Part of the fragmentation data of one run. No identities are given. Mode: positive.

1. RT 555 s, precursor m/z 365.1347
strong (>30%): 365.136 363.288 320.855 278.110 258.908 241.095 226.953 190.906 177.015 158.968 156.128 135.125 107.964 99.079

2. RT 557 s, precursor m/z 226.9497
strong (>30%): 184.992 179.973 163.964 159.989 158.972 143.959 140.997 139.988 120.981 117.977 116.979 108.982 90.995 90.976

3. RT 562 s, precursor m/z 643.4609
strong (>30%): 643.466 641.460 577.477 576.483 575.533 575.469 395.357 391.282 367.259 322.316 322.209 200.956 98.984 90.977

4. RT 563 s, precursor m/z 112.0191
strong (>30%): 110.020 106.015 100.016 98.006 97.008 89.001 88.002

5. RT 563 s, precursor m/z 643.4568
strong (>30%): 626.479 593.354 576.465 575.466 563.362 442.886 351.712 295.234 282.237 213.163 164.933 87.044 80.947 79.949

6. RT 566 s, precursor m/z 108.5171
strong (>30%): 99.516 98.003

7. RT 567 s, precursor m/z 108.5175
strong (>30%): 77.746

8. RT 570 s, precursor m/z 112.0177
strong (>30%): 112.018 100.015

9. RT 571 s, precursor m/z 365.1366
strong (>30%): 365.134 226.963
medium (5-30%): 346.153 306.157 237.219 221.006 205.191 201.019 198.083 192.872 174.107 134.827 123.114 121.099

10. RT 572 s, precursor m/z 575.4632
strong (>30%): 575.461
medium (5-30%): 573.524 573.391 487.800 438.886 304.830 282.788 264.153 242.898 226.945 203.055 193.151 185.850 131.166

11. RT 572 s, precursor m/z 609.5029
strong (>30%): 609.500 607.515 512.660
medium (5-30%): 607.954 607.437 607.399 472.900 404.905 355.358 332.829 311.242 301.079 285.230 113.128

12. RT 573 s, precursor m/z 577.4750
strong (>30%): 577.483 575.456
medium (5-30%): 574.394 552.571 538.346 535.357 411.282 373.237 343.304 327.231 306.853 274.841 230.009 115.071

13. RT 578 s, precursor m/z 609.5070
strong (>30%): 609.508
medium (5-30%): 607.940
weak (<5%): 607.902 607.388 542.049 405.218 337.119 311.268 280.260 270.182 252.046 242.218 200.953 195.143

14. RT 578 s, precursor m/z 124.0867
strong (>30%): 124.088
medium (5-30%): 116.897 92.958 84.058
weak (<5%): 104.961

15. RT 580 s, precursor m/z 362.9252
strong (>30%): 226.953 158.962 156.114 111.122 90.977 82.945
medium (5-30%): 361.219 361.110 305.226 295.088 292.144 227.959 184.887 125.127

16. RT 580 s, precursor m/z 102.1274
strong (>30%): 102.129
medium (5-30%): 102.620 102.288

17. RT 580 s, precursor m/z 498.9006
strong (>30%): 362.941 226.947 158.995 158.966
medium (5-30%): 497.353 385.250 362.913 328.856 296.862 205.108 181.082 167.918 120.984 111.049

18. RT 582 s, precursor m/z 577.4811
strong (>30%): 577.481
weak (<5%): 575.365 574.416 564.514 539.662 473.272 422.677 367.023 325.267 323.331 297.235 279.917 141.127 97.096

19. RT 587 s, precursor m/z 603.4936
strong (>30%): 603.492 269.247 255.234
medium (5-30%): 601.975 601.457 536.498 533.124 283.267 270.257 269.316 256.234 242.146 227.187 226.938

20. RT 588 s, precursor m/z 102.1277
strong (>30%): 102.128
medium (5-30%): 102.087 102.073

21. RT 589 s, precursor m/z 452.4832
strong (>30%): 452.483
medium (5-30%): 316.850 315.070 275.138 266.875 233.772 216.949 216.914 199.232 190.028 183.032 141.881 98.914 90.980

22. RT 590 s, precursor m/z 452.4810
strong (>30%): 452.485
medium (5-30%): 417.234 407.347 375.210 317.074 287.683 228.235 226.955 200.213 186.222 181.950 147.027 145.117 133.081

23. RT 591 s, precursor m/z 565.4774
strong (>30%): 565.480
medium (5-30%): 563.919 563.467 549.524 430.912 427.828 362.928 281.319 266.918 226.951 225.005 207.217 201.856 127.933

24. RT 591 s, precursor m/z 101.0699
strong (>30%): 101.071 85.038

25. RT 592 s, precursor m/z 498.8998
strong (>30%): 362.937 226.950 158.962
medium (5-30%): 496.798 452.487 397.151 361.007 252.869 240.972 236.118 227.955 117.097 104.992 90.971

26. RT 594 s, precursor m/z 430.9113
strong (>30%): 429.312 226.950
medium (5-30%): 429.343 362.926 311.284 296.978 293.225 262.841 241.046 227.960 209.775 158.965 113.031 90.978

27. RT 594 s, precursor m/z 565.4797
strong (>30%): 565.483
medium (5-30%): 563.469 518.990 431.075 430.916 397.182 372.051 363.000 362.929 335.336 332.814 285.246 226.948 167.035

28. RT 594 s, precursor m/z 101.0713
strong (>30%): 101.071 85.613 75.206
medium (5-30%): 86.042

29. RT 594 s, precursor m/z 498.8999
strong (>30%): 362.929 226.950 158.965
medium (5-30%): 496.585 362.962 333.173 320.862 294.960 294.933 246.022 232.891 227.952 184.891 90.975

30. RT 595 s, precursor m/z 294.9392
strong (>30%): 226.951 158.964 90.976
medium (5-30%): 248.908 227.025 223.086 214.110 212.096 178.088 175.053 171.137 164.915 158.992 136.151

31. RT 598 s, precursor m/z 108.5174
strong (>30%): 107.017 98.012 87.005
medium (5-30%): 100.116 99.016 98.962 97.012 96.015 92.967 90.948 82.995 78.000

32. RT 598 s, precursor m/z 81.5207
strong (>30%): 79.018
medium (5-30%): 79.064 75.008
weak (<5%): 79.040

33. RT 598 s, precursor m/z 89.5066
strong (>30%): 87.004
medium (5-30%): 88.003 86.012 79.018 78.014

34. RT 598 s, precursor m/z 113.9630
strong (>30%): 113.961 99.010
medium (5-30%): 111.987 111.013 109.020 108.908 103.009 102.951 101.021 90.959 90.946 90.003 87.018 84.961

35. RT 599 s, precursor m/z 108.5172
strong (>30%): 105.011 98.015 96.006 87.004
medium (5-30%): 106.035 101.969 99.009 98.867 97.012 95.037 90.952 86.027 80.004 77.999

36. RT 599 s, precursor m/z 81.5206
strong (>30%): 79.018
medium (5-30%): 80.018 79.899

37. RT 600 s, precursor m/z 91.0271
strong (>30%): 88.023 79.018
weak (<5%): 91.030 89.030 88.995 88.003 87.003 84.116 79.114

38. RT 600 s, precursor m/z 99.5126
strong (>30%): 97.995 97.009 96.011 88.023 88.007 87.007 83.938 78.006
medium (5-30%): 97.030 96.951 82.010 79.002 78.990

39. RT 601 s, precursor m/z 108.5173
strong (>30%): 96.009 87.003 86.007
medium (5-30%): 105.022 102.045 100.023 99.971 99.013 98.940 98.052 98.013 97.026 90.952 89.875

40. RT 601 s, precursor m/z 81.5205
strong (>30%): 79.018
medium (5-30%): 80.013
weak (<5%): 75.968

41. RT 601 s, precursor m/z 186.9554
strong (>30%): 186.958 181.950 163.965 163.938 163.009 145.951 128.949 119.974 114.972
medium (5-30%): 129.966 118.936 116.956 103.961 101.966

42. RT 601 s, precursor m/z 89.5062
strong (>30%): 87.004
medium (5-30%): 86.003 79.017 78.997 78.000
weak (<5%): 85.935 84.946 78.086

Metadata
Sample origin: Homo sapiens
Instrument: maXis
Sample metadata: material: skin swab, pinky finger; extract: ethanol-water (1:1); method: C18 reverse phase, ESI positive, maXis Impact HD
Dataset: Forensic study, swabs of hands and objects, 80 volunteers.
